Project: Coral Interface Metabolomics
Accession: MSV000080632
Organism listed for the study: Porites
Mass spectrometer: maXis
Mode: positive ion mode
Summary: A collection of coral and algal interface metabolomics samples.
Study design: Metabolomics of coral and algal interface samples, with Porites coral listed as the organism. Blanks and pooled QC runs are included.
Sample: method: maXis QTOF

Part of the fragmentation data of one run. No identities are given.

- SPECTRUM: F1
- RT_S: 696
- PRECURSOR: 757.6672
MZ height
196.8583 19
254.8217 64
256.8246 30
258.8185 16
260.8146 19
370.7451 27
372.7308 29
384.7744 14
428.7083 28
430.6950 34
432.6959 30
434.6914 21
436.6900 21
485.7024 17
486.6625 16
487.6779 18
488.6570 86
490.6532 100
494.6506 17
544.6284 35
546.6157 27
548.6262 35

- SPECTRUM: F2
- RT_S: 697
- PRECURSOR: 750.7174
MZ height
254.8228 19
256.8168 40
314.7769 25
370.7440 20
372.7391 49
374.7355 74
376.7314 33
378.7295 20
425.7412 48
427.7370 38
428.6978 63
430.6972 100
431.7341 18
432.6975 58
434.6935 46
480.7439 30
485.7007 54
486.6559 55
488.6543 49
490.6509 18
538.6913 17
539.6707 27

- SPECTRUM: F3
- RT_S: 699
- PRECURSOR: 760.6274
MZ height
196.8662 21
254.8236 44
256.8209 34
258.8138 28
316.7755 31
370.7437 27
372.7398 53
374.7395 23
388.7198 25
428.6983 46
430.6981 79
432.6942 50
434.6939 37
486.6552 53
488.6540 70
492.6527 87
544.6268 33
546.6158 100
548.6100 75
550.6139 40
602.5705 25
606.5941 23

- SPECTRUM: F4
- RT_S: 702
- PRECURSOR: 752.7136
MZ height
196.8661 14
254.8203 30
256.8224 16
258.8214 32
260.8217 15
370.7370 13
372.7371 15
374.7391 38
427.7410 16
428.6992 35
429.7411 15
430.7014 100
431.7329 19
432.6944 82
434.6938 73
482.7339 14
483.7031 20
485.7016 18
486.6539 37
488.6573 70
490.6517 30
544.6229 14

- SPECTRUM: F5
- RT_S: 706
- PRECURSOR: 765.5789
MZ height
254.8235 52
256.8199 100
258.8166 25
312.7780 28
316.7774 28
370.7456 43
372.7344 40
374.7318 29
428.6987 38
430.6935 64
432.6919 84
434.6958 50
488.6566 33
544.6168 29
548.6141 88
550.6102 67
552.6046 35
554.6046 27
602.5778 26
604.5706 65
606.5682 77
608.5641 34

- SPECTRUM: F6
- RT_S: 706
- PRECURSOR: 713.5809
MZ height
152.0014 10
154.0498 12
165.0872 11
196.8682 10
223.0969 10
245.9622 9
253.0491 11
254.8191 10
258.8212 11
263.8504 11
312.7837 27
314.7755 10
343.0056 10
360.1428 9
367.7889 9
370.7564 9
399.2092 11
430.6793 11
432.6949 12
539.1631 10
597.1122 11
713.5811 100

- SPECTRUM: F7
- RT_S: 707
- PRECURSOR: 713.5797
MZ height
169.0416 9
171.0998 9
180.8962 8
221.1975 8
233.0269 8
245.0805 9
245.1365 10
246.0899 12
256.8214 17
293.1771 8
301.1925 12
336.7751 8
343.0090 8
373.2176 8
415.3151 8
421.2346 10
422.7332 8
450.1475 8
481.0267 10
582.5097 8
694.8049 9
713.5827 100

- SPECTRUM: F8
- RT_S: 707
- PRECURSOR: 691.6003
MZ height
108.0772 18
114.0538 13
116.0646 13
127.0871 15
147.1149 15
148.0060 19
181.0941 14
194.0904 15
208.2078 15
253.1122 16
254.8200 19
256.8261 20
259.2410 13
276.2683 100
277.2711 52
389.3115 26
391.1906 15
407.3232 24
432.6904 16
543.8348 14
662.5540 14
673.5993 19

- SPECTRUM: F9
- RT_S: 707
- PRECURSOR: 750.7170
MZ height
254.8259 19
256.8230 43
276.2741 20
316.7757 16
370.7385 21
372.7375 63
374.7357 48
376.7299 30
425.7414 16
427.7324 57
428.6985 62
429.7354 29
430.6964 100
431.7357 18
432.6932 54
434.6886 20
483.7062 35
485.6994 36
486.6625 35
488.6563 26
490.6569 22
673.5788 28

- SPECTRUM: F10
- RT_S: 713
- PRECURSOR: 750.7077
MZ height
114.0512 12
155.1068 12
233.1078 11
254.8193 13
256.8194 15
270.8076 10
315.1914 10
370.7372 13
372.7353 34
374.7363 43
423.7415 23
425.7376 28
427.7384 21
428.6960 56
429.7341 15
430.6973 69
432.6916 100
432.7405 12
434.6908 28
483.7023 22
486.6570 15
488.6559 32

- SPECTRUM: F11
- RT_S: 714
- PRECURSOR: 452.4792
MZ height
80.9455 10
88.9408 12
121.0879 10
168.0416 13
200.1991 10
201.1931 10
211.1455 10
228.1385 9
228.2291 25
229.2328 9
250.1088 8
251.0340 10
255.0626 10
256.1941 9
256.2591 20
270.1011 9
284.2919 9
310.1259 11
321.1409 9
340.3650 13
450.2546 8
452.4817 100

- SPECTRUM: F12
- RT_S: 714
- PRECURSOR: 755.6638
MZ height
254.8219 20
256.8182 16
258.8148 19
312.7781 25
372.7379 31
374.7340 32
376.7274 18
378.7332 14
379.8772 16
428.6981 22
430.6947 60
432.6915 66
434.6915 77
436.6906 20
485.6991 28
487.6914 20
488.6534 100
543.6564 20
544.6097 20
545.6550 14
546.6125 27
548.6027 15

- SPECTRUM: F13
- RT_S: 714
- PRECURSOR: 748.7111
MZ height
198.8602 26
254.8214 14
258.8132 15
261.3167 12
264.8377 13
327.9343 12
370.7390 23
372.7361 24
373.7795 15
374.7325 49
376.7232 31
424.7655 17
425.7413 29
427.7337 37
428.6958 38
429.7353 19
430.6922 100
432.6881 62
434.6790 14
480.7365 16
483.6967 20
634.4110 14

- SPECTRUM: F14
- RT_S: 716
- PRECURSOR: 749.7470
MZ height
196.8653 23
314.7819 20
369.7764 35
370.7373 31
372.7388 46
374.7326 72
376.7304 29
425.7397 27
427.7374 44
428.6939 47
429.7298 23
430.6933 74
431.7392 20
432.6923 100
434.6836 30
478.7374 19
480.7374 31
482.7320 20
483.6995 33
485.6920 49
486.6517 28
538.6946 27

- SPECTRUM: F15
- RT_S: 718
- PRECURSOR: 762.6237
MZ height
254.8234 25
256.8202 40
258.8146 30
312.7811 44
372.7361 23
374.7346 36
428.7001 48
430.6985 43
432.6908 70
434.6926 56
436.6850 33
486.6597 22
488.6530 34
490.6527 46
492.6508 98
544.6216 28
546.6155 100
548.6072 81
550.6108 55
552.5997 60
604.5735 59
606.5692 26

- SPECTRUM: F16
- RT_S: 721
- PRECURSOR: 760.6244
MZ height
168.0406 26
254.8232 65
256.8224 28
258.8143 23
271.1185 16
312.7843 38
314.7837 31
370.7401 28
372.7374 21
388.7425 19
428.7034 38
430.6978 59
432.6990 85
434.6930 34
436.6889 16
486.6656 23
488.6542 49
490.6544 95
492.6514 63
546.6157 89
548.6133 100
550.6088 24

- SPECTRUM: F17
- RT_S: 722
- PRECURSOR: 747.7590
MZ height
99.0904 17
198.8671 26
254.8266 30
256.8192 33
314.7820 29
370.7364 52
371.7783 20
372.1704 17
372.7403 77
374.7412 89
376.7333 32
425.7396 35
427.7371 28
428.7002 56
429.7312 53
430.6957 100
430.7548 18
432.6913 34
434.6891 18
476.7594 24
483.7000 18
485.7035 17

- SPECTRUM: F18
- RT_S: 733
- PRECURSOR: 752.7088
MZ height
213.1095 11
249.0140 12
254.8243 16
256.8181 25
371.7791 13
372.7390 33
374.7324 32
376.7312 20
378.7238 15
386.7326 12
428.6975 27
429.7365 26
430.6965 100
432.6917 62
434.6994 31
436.6869 28
482.7333 13
483.7040 17
485.6968 15
486.6531 43
488.6528 73
516.6506 13

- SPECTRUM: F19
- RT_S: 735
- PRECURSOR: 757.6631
MZ height
128.1126 14
176.1118 12
219.0755 12
254.8224 34
256.8212 21
258.8128 16
284.7680 12
312.7760 12
314.7795 22
370.7364 17
372.7373 20
428.6910 32
430.6909 34
432.6880 68
434.6902 43
486.6505 34
488.6516 100
489.6745 15
543.6379 12
544.6155 43
546.6103 45
548.6053 32

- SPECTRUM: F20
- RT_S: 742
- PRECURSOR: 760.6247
MZ height
254.8265 42
256.8206 50
316.7753 34
362.8421 23
370.7420 27
372.7369 58
428.6985 52
430.7002 24
432.6967 76
434.6938 42
436.6938 39
441.7192 23
488.6579 95
490.6510 100
494.6518 34
543.6463 33
544.6204 37
546.6169 85
548.6127 100
548.6708 27
550.6166 56
587.5438 31

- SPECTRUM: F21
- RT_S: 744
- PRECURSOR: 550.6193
MZ height
95.0881 16
196.8636 15
198.8606 24
203.0703 11
233.0231 12
237.0674 10
254.8184 10
256.8202 24
258.8145 21
283.1675 13
285.8466 12
286.3039 13
298.3499 19
318.2626 13
322.1328 12
334.1743 14
337.0914 11
385.1306 12
480.4367 11
493.3676 10
495.2681 10
550.6249 100

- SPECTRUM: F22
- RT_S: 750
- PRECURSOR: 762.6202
MZ height
82.9434 26
198.8631 28
254.8232 53
256.8187 98
258.8192 22
314.7746 21
372.7349 32
374.7367 65
376.7267 28
428.6992 50
430.6938 52
432.6906 59
434.6893 33
436.6926 22
488.6541 26
490.6549 55
544.6383 29
546.6115 44
548.6149 100
550.6096 84
602.5781 20
606.5615 33

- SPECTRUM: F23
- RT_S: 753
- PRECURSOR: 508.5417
MZ height
88.0789 12
102.0915 11
104.0054 8
123.0408 12
138.1625 13
138.9019 10
148.0757 10
162.0409 11
186.9887 13
196.8637 14
204.9614 10
242.2716 11
242.8443 9
243.0488 13
250.0216 12
256.2583 18
284.2876 11
295.1470 9
337.1052 14
372.1651 9
395.2854 9
508.5436 100

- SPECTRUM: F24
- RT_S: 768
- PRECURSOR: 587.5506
MZ height
125.0317 20
147.0067 15
148.0135 15
175.1384 15
206.8936 14
232.9757 17
235.0802 14
236.9584 16
256.8229 21
257.1483 20
258.8214 21
271.1430 13
282.2764 20
300.9964 18
319.8834 16
343.1384 19
360.1543 14
409.2572 14
415.1254 15
473.3423 15
548.6071 15
587.5510 100

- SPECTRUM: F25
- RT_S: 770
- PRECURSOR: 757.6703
MZ height
244.1762 11
254.8246 21
256.8153 11
258.8181 20
299.0615 12
312.7770 11
372.7397 12
374.7418 14
376.7287 15
417.0353 13
428.6957 18
430.6999 19
432.6953 23
434.6891 43
486.6544 13
488.6565 42
490.6521 100
494.6527 11
494.6622 15
544.6184 15
546.6172 36
548.6110 21

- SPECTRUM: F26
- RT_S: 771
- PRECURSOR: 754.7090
MZ height
196.8690 17
198.8587 16
254.8208 34
256.8205 34
314.7755 19
370.7332 29
372.7395 22
374.7289 26
382.7662 18
428.7032 27
430.6985 59
432.6929 67
434.6891 40
436.6934 19
486.6618 59
488.6540 100
490.6523 99
492.6506 31
541.6566 17
544.6369 27
545.6485 26
546.6088 20

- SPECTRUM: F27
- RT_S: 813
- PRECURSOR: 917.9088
MZ height
98.9910 71
125.0292 78
140.0620 78
168.0399 82
337.0995 61
381.2791 89
509.5452 63
517.7584 52
632.7629 49
641.7404 56
679.4741 57
736.6705 49
750.0847 77
763.5596 46
778.6404 53
798.5467 62
802.6077 63
803.7231 57
826.4410 47
844.8467 63
852.5316 100
914.8842 78

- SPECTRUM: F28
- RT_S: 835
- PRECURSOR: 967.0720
MZ height
173.0736 9
182.0126 11
484.0260 10
528.5841 11
539.8130 8
551.1460 8
588.9202 9
595.8244 9
620.7441 9
645.6438 10
671.6924 8
687.4927 10
761.6324 10
777.7015 9
801.8022 8
834.0817 12
922.0098 100
922.1137 15
923.0046 31
923.1246 13
923.9977 11
927.3121 8
